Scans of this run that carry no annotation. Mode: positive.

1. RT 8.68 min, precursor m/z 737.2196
vs (over 50%): 226.9483 270.9764 382.2942 734.8958 735.4894
s (20 to 50%): 158.9656 214.0417 259.1661 268.9597 289.0141 315.0016 330.9674 347.7878 362.9294 366.9132 377.3382 419.2386 430.9185 432.8658 443.9186 477.2043 530.8502 542.9251 600.8696 605.8995 640.8060 651.4326 694.8702 702.9344 726.0223 733.5370 734.5883
m (5 to 20%): 265.9510 371.9194 380.9958 735.2141

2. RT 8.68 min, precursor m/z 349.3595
vs (over 50%): 122.0879 135.0061 318.6674 333.2047 347.1740
s (20 to 50%): 319.9581
m (5 to 20%): 329.7341

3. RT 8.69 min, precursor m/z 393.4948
vs (over 50%): 149.0246 150.0226 391.2194
s (20 to 50%): 96.0353 121.0238 131.9782 145.1016 159.1179 167.0352 188.0233 238.8946 260.9530 261.0687 265.9525 270.9732 279.1545 387.8538
m (5 to 20%): 213.2648

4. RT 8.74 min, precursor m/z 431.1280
vs (over 50%): 226.9518
s (20 to 50%): 294.9339 429.3263
m (5 to 20%): 111.0548 133.0776 227.9509 255.2276 386.8586 404.7468
w (up to 5%): 87.9268

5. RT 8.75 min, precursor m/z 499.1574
vs (over 50%): 362.9217 430.9088
s (20 to 50%): 127.0351 150.9353 226.9529 288.3000 291.2639 362.2694 363.9302 383.8666 456.8261 458.0220 463.2878 497.2078 497.2965
m (5 to 20%): 174.2237 227.7827 227.9524 294.9874 353.3305 360.8728 364.9330 430.9707 432.9061 433.0510 433.1877 456.2989 458.9433 496.2809 497.2388 497.3808

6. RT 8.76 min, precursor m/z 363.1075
vs (over 50%): 226.9500
s (20 to 50%): 158.9618
m (5 to 20%): 145.0106 158.9875 226.9850 236.7988 294.9319 296.9905 298.0236 299.1032 342.2988 361.0591 361.1083 361.1441 361.2349
w (up to 5%): 245.2536

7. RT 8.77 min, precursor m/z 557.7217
vs (over 50%): 135.0037 218.9129 238.9317 249.8463 267.0896 270.9734 362.9331 387.9637 391.2118 435.2657 454.1303 476.0396 477.0952 485.7571 520.3031 554.3753 555.3096 555.3717 555.4916 555.8692
s (20 to 50%): 128.9510 150.9845 216.9214 303.1257 352.8936 420.8879 480.3168 491.9199 500.8714 519.3867 522.6841 555.4400

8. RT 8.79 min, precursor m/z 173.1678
vs (over 50%): 96.0765 104.0646 147.0765

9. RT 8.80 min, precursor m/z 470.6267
vs (over 50%): 135.0086 265.9651 270.9759 468.2863
s (20 to 50%): 79.9752 126.9504 158.9603 200.9449 226.9528 245.2697 268.9732 275.1169 277.1769 289.0856 303.1004 317.1742 326.1133 338.9623 401.2293 401.9316 402.3621 403.1487 404.9156 406.9488 425.3934 433.8026 468.3443 468.4649
m (5 to 20%): 138.1548 322.7122 366.8452 389.3102 404.0202 428.8930

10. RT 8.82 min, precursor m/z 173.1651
vs (over 50%): 171.0636
s (20 to 50%): 129.9861 159.0883 160.1114

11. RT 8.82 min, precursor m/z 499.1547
vs (over 50%): 226.9483
s (20 to 50%): 184.8912 187.1655 222.0187 225.9495 228.9534 294.9374 362.9237 388.8526 411.8046 430.9023 445.8080 458.9400 497.2452
m (5 to 20%): 158.9603 197.1049 298.9319 359.9078 361.2265 364.9004 382.8825 391.2994 429.9694 431.1750 432.8790 496.3032

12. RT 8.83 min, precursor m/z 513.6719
vs (over 50%): 81.0088 135.0043 158.9578 223.9797 226.9508 238.2438 262.9085 270.1983 309.9897 312.0390 399.7281 417.8186 442.9346 452.4072 477.8920 510.3386 511.2769 511.3763
s (20 to 50%): 152.1018 172.9818 188.0921 189.9003 227.1025 263.2474 292.9519 308.0030 310.8381 381.8864 400.2853 409.4417 444.3093 449.1921 460.8858 490.7971 495.7245 511.4147

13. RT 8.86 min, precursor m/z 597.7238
vs (over 50%): 595.3761
s (20 to 50%): 175.9855 185.0747 186.9064 226.9485 241.1358 270.9734 309.9819 331.1843 362.9287 379.9203 393.3241 395.9686 430.9196 432.9151 439.1600 443.8757 449.1573 451.3655 460.9102 462.7148 474.9288 526.5078 529.9423 563.3463 594.0650 595.8511
m (5 to 20%): 134.8650 190.9982 350.6618 393.2767 431.3143 458.9473 505.8713 519.4365 557.2892

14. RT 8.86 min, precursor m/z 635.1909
vs (over 50%): 226.9517 430.9194
s (20 to 50%): 158.9624 280.2256 294.9366 309.8523 355.9541 362.9254 363.9232 432.8887 432.9854 500.8624 525.3123 542.8225 594.9335 619.4331 631.4351 632.4585 633.1156
m (5 to 20%): 109.9485 271.9799 296.9014 323.3342 468.8773 498.8939 504.4045 531.2165 553.3050 556.8524 561.3787 568.8381 586.9475 632.9567 633.1719 633.3687 633.4449

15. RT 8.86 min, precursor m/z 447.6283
vs (over 50%): 133.0892 241.9244 255.2684 313.3038 381.3042 382.2977 402.8801 405.3601
s (20 to 50%): 118.0932 127.1430 135.0083 140.9776 148.9693 175.9485 194.0046 226.9490 233.1813 234.2124 256.2590 256.2813 257.7295 265.9624 270.9668 311.9293 312.9809 314.3083 345.1541 389.1011 389.1757 402.2573 445.3148
m (5 to 20%): 98.0188 210.0689 381.8232

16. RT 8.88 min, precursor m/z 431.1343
vs (over 50%): 226.9494
s (20 to 50%): 179.0048 226.8379 294.9330 362.9138 429.3129 429.3745
m (5 to 20%): 125.1294 155.0827 158.9602 184.8876 187.1485 220.9104 266.8000 277.0534 295.9693 296.2158 298.9619 372.1644 428.2326 428.3108

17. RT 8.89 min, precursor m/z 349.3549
vs (over 50%): 196.2308 216.9154 226.9548 332.1806 347.0788
s (20 to 50%): 199.0505

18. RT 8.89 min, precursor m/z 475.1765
vs (over 50%): 270.9709 472.3951
s (20 to 50%): 134.9998 226.9548 253.7454 329.0940 338.9634 406.9454 454.8977 473.3333 473.4018
m (5 to 20%): 136.0018 145.0297 200.9499 237.1846 271.9862 272.1471 310.1568 326.3890 336.9253 342.8509 351.1349 369.1227 369.2642 405.3358 408.9533 409.0700 431.8845 447.4001 471.4009 472.2350 472.3246 473.1782 473.2171 473.2945 473.3643

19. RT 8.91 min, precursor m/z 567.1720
vs (over 50%): 226.9510 294.9406 362.9249
s (20 to 50%): 129.9928 252.8784 362.9604 435.9187 498.9060
m (5 to 20%): 97.1365 151.0655 158.9628 174.0800 184.8830 210.0031 216.9336 270.9773 275.0178 281.0863 292.9109 363.3851 363.4420 363.9333 363.9923 371.3061 380.9380 430.9170 431.9185 433.0237 511.7703 519.9684 532.8654 553.8807 565.2052 565.3708 565.4276 567.1653

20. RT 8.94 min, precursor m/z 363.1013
vs (over 50%): 226.9489
s (20 to 50%): 158.9680 161.0342 228.9564 290.1319 305.1669 342.0751 361.1480
m (5 to 20%): 227.9549 240.0377 240.8338 247.1305 323.2522 361.1110 361.3323

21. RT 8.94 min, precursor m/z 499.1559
vs (over 50%): 158.9619 226.9495 362.9250
s (20 to 50%): 209.8100 270.9839 294.9396 362.9578 496.3405 497.2541 497.3518
m (5 to 20%): 90.9795 126.0798 126.9056 159.1309 164.9743 320.8632 326.9439 334.1211 354.6760 363.9286 365.9235 365.9806 366.9023 398.0114 426.1858 429.3300 456.8280 459.0806 485.1006 495.0514 496.2911

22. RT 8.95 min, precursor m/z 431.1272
vs (over 50%): 226.9486
m (5 to 20%): 91.9843 138.9933 180.9620 184.8857 194.0300 207.1177 227.0034 294.9338 311.2871 318.8667 320.8524 330.2369 349.1588 362.9351 376.2147 393.2657 428.2256 428.3038 429.1690 429.2102 429.2628
w (up to 5%): 285.1004

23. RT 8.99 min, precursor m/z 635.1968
vs (over 50%): 226.9514 362.9244 430.9072 633.4758
s (20 to 50%): 116.8534 128.1548 135.0016 148.1716 156.9495 158.9629 161.0164 215.0852 255.1521 268.9566 270.9607 296.0350 296.8984 314.3064 347.1686 367.2718 431.9310 440.8219 524.7614 566.8854 569.3029 569.3342 570.3920 576.8590 599.4128 600.3778 610.8568 632.1169 632.3571 632.8425 633.4207 633.4401

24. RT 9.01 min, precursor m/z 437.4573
vs (over 50%): 166.8605 226.9613 254.0314 305.0067 333.1431 369.0662
s (20 to 50%): 297.9828 368.2715 389.1841 435.2121 435.7854
m (5 to 20%): 265.7551 322.8620 431.6787

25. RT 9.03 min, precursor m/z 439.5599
vs (over 50%): 437.2346
s (20 to 50%): 264.3102 289.1460 302.9181 303.9302 330.1244 334.7391 347.9584 371.1599 371.8119 382.3057 397.2250 409.0545 437.1777 437.3109
m (5 to 20%): 235.9027 405.3484

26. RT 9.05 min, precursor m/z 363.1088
vs (over 50%): 226.9484
s (20 to 50%): 129.0595 158.9612 294.9331 360.6773
m (5 to 20%): 139.0493 168.9280 227.9483 295.0869 296.3496 330.1458 361.0401 361.1044 361.1338 361.1952 361.2216 361.2968 361.3654

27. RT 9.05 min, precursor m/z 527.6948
vs (over 50%): 143.0263 204.1785 207.1404 324.8524 331.2241 489.7868 497.3017 524.4278 524.9109 525.2100 525.2847 525.2912
s (20 to 50%): 184.8934 208.0033 256.9570 270.9668 388.8421 421.1879 422.3239 490.0158 494.2623 524.8471 525.3532 526.0284
m (5 to 20%): 353.3273 466.1581

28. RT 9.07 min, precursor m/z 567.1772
vs (over 50%): 430.9135
s (20 to 50%): 158.9653 226.9520 362.9261 498.9006 565.3260
m (5 to 20%): 90.9794 180.1996 183.8587 223.7977 226.8442 232.9050 253.8757 266.9662 294.9368 360.1978 363.9385 381.8661 396.9157 401.9343 417.3420 429.8571 429.9684 431.9162 458.4234 495.9983 526.9329 563.8474 565.1901 565.3575 565.4033 565.4408

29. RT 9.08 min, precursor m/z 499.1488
vs (over 50%): 226.9501
m (5 to 20%): 130.0379 151.0359 156.9843 158.9652 177.8621 184.8908 221.0941 227.9436 228.9499 231.8373 276.1173 294.9323 315.9592 320.8697 362.9289 366.8978 369.1156 388.8502 455.3356 456.8441 458.3808 458.9348 496.3263 496.8232 497.2274 497.3199
w (up to 5%): 161.0187 229.1667 363.9234 385.8934 430.9055 432.8863

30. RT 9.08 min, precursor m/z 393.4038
vs (over 50%): 226.9521 280.9391 349.2289 377.0018 391.2119 391.3143
m (5 to 20%): 235.2766

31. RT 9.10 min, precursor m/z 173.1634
vs (over 50%): 82.0903 96.8658 129.9857 158.0930
s (20 to 50%): 138.8640 159.1079

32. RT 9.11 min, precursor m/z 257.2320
vs (over 50%): 148.1156 159.1054 187.0615 216.1572 230.9291
s (20 to 50%): 255.1818
m (5 to 20%): 246.8672

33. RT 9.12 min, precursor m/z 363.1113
vs (over 50%): 226.9488
s (20 to 50%): 158.9634
m (5 to 20%): 90.9754 195.9354 227.0928 294.9364 361.1023 361.1523 361.1798

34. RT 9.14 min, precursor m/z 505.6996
vs (over 50%): 255.2677 313.3041
s (20 to 50%): 127.1464 141.1645 173.0705 176.1362 197.2376 226.9417 228.1259 252.8719 301.1995 303.1295 314.3098 320.8664 374.8724 437.1321 437.1732 437.2340 437.2653 438.2895 439.3440 448.2600 449.7990 474.2878 503.2215
m (5 to 20%): 197.0710 452.3770 502.1597 503.9627

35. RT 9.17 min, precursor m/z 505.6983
vs (over 50%): 255.2649 270.9819 302.2747 503.3203
s (20 to 50%): 184.8830 241.0344 252.8753 254.8917 278.0023 288.9096 304.9633 309.1143 313.3056 321.8726 322.8658 389.1844 414.9438 436.1721 437.2366 438.2423 459.2126 502.3502 503.5211
m (5 to 20%): 264.8770 380.8720 391.1811

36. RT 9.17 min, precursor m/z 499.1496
vs (over 50%): 226.9504
m (5 to 20%): 158.9609 211.0742 227.8797 227.9538 228.1742 228.9594 230.9024 292.9211 294.9373 298.0208 303.1056 309.0724 320.8738 321.8655 362.9235 428.8929 430.9160 433.8978 455.3788 457.3214 467.8190 481.3737 496.3183 497.3916
w (up to 5%): 90.9852 188.7749 226.1559 227.1714 229.0918 362.9870 366.4031 431.9106 439.2486 470.4264 497.2452

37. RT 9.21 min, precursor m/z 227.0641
vs (over 50%): 114.9554 132.1660 158.9653
s (20 to 50%): 126.9705 143.9585 156.0683 157.0443 159.0931 167.1460 184.0991 197.1102 201.1394 211.1290 212.1277 213.1142 216.0932 225.0111 225.1395
m (5 to 20%): 183.9561

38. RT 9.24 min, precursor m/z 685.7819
vs (over 50%): 683.4267
s (20 to 50%): 107.0140 134.9975 138.8407 158.9574 184.1069 221.0112 226.9473 244.9763 273.1396 296.1031 303.1119 342.1994 358.9412 371.1597 430.9197 466.2184 478.1563 537.8458 552.9668 582.9148 605.9137 619.0074 619.5273 674.3778 682.3693 682.9204
m (5 to 20%): 184.8880 227.1170 270.9669 271.0750 363.9232 368.9740 414.9997 681.9432 683.1492

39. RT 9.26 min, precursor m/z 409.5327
vs (over 50%): 201.0350 343.0544 407.2042
s (20 to 50%): 74.9566 134.9969 145.1019 245.0638 247.2523 270.9788 329.1744 407.1593
m (5 to 20%): 405.8136

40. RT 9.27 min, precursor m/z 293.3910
vs (over 50%): 160.1320
s (20 to 50%): 148.0238 158.9643
m (5 to 20%): 109.0346 127.1073 127.1589 142.0074 151.9299 159.9675 208.1070 219.1695 226.9479 227.2162 239.0489 273.2090 291.0899 291.3497
w (up to 5%): 160.1892 278.1680

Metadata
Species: Homo sapiens
Instrument: maXis
This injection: method: electrospray ionization (positive), C18 reverse phase, maXis Impact; extract: ethanol-water (1:1); material: skin swab; clinical group: healthy
Project: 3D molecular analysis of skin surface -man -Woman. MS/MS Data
